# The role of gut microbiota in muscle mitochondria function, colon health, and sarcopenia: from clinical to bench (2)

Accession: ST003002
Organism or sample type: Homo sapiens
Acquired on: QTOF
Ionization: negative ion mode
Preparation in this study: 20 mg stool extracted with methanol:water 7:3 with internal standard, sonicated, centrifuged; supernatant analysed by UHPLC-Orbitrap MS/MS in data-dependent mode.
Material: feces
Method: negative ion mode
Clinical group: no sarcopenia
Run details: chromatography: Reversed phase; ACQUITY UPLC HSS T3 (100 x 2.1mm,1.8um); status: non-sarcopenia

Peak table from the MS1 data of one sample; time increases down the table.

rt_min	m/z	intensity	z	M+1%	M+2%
4.52	213.113	4.1e2	-	-	-
4.52	187.861	3.9e2	-	-	-
4.53	201.802	1.1e3	-	-	-
4.53	184.878	3.3e2	-	-	-
4.54	162.807	4.1e2	-	-	-
4.54	155.107	3.6e2	-	-	-
4.55	176.837	7.6e2	-	-	-
4.55	343.212	3.2e2	-	-	-
4.56	285.964	4.2e2	-	-	-
4.56	103.921	2.8e2	-	-	-
4.57	293.102	6.8e2	-	-	-
4.57	160.106	5.5e2	-	-	-
4.57	514.892	2.9e2	-	-	-
4.58	289.165	3.3e2	-	-	-
4.58	181.839	2.8e2	-	-	-
4.59	241.107	8.6e2	-	-	-
4.60	297.883	5.9e2	-	-	-
4.60	217.048	4.9e2	-	-	-
4.61	225.076	9.2e2	-	-	-
4.61	295.886	6.4e2	-	-	-
4.61	283.967	5.2e2	-	-	-
4.62	529.286	5.1e2	-	-	-
4.62	154.062	4.6e2	-	-	-
4.62	210.949	3.5e2	-	-	-
4.62	168.888	3.5e2	-	-	-
4.64	197.082	5.4e2	-	-	-
4.64	153.092	5.0e2	-	-	-
4.65	445.189	1.0e3	-	-	-
4.65	211.946	3.8e2	-	-	-
4.65	255.115	3.3e2	-	-	-
4.67	530.258	1.1e3	-	-	-
4.67	503.240	1.1e3	-	-	-
4.67	527.285	9.9e2	-	-	-
4.67	303.135	7.7e2	-	-	-
4.67	144.045	5.0e2	-	-	-
4.68	130.066	8.1e2	-	-	-
4.68	330.155	6.7e2	-	-	-
4.68	177.845	6.7e2	-	-	-
4.68	428.000	5.1e2	-	-	-
4.68	429.997	4.4e2	-	-	-
4.68	166.834	2.6e2	-	-	-
4.68	1036.993	2.5e2	-	-	-
4.68	389.123	4.9e2	-	-	-
4.68	253.827	3.3e2	-	-	-
4.70	122.894	4.3e2	-	-	-
4.70	315.134	4.1e2	-	-	-
4.73	199.098	1.0e3	-	-	-
4.73	151.040	5.0e2	-	-	-
4.73	173.013	3.9e2	-	-	-
4.73	222.831	7.1e2	-	-	-
4.73	611.282	4.5e2	-	-	-
4.73	623.306	3.4e2	-	-	-
4.74	625.277	8.3e2	1	36	37
4.74	674.277	5.9e2	-	-	-
4.74	82.954	5.5e2	-	-	-
4.74	380.146	5.2e2	-	-	-
4.74	690.245	4.5e2	-	-	-
4.74	647.259	4.3e2	-	-	-
4.74	709.251	4.1e2	-	-	-
4.74	201.113	4.0e2	-	-	-
4.74	155.107	3.9e2	-	-	-
4.74	545.311	3.7e2	-	-	-
4.75	224.826	6.0e2	-	-	-
4.75	445.189	5.7e2	-	-	-
4.75	261.813	3.0e2	-	-	-
4.76	197.931	3.0e2	-	-	-
4.77	465.248	4.3e2	-	-	-
4.78	165.913	2.5e2	-	-	-
4.78	189.957	3.2e2	-	-	-
4.78	168.914	2.7e2	-	-	-
4.80	217.851	5.0e2	-	-	-
4.80	222.834	4.6e2	-	-	-
4.80	181.838	3.1e2	-	-	-
4.81	417.158	6.5e2	-	-	-
4.81	143.991	2.8e2	-	-	-
4.82	223.134	8.8e2	-	-	-
4.82	363.941	3.1e2	-	-	-
4.82	983.990	2.9e2	-	-	-
4.84	253.827	3.7e2	-	-	-
4.86	387.184	8.2e2	-	-	-
4.86	445.189	5.2e2	-	-	-
4.88	691.153	1.1e3	-	-	-
4.88	653.207	3.8e2	-	-	-
4.88	113.097	8.0e2	-	-	-
4.88	115.077	5.3e2	-	-	-
4.88	201.889	5.2e2	-	-	-
4.89	771.212	3.8e2	-	-	-
4.89	317.150	3.1e2	-	-	-
4.90	549.232	6.4e2	-	-	-
4.90	168.914	3.6e2	-	-	-
4.90	514.891	3.3e2	-	-	-
4.90	119.037	3.2e2	-	-	-
4.91	201.834	1.1e3	-	-	-
4.91	303.218	3.4e2	-	-	-
4.93	364.139	9.2e2	-	-	-
4.93	337.121	8.8e2	-	-	-
4.94	173.013	3.3e2	-	-	-
4.94	268.953	2.8e2	-	-	-
4.96	159.102	8.8e2	-	-	-
4.96	234.113	6.0e2	-	-	-
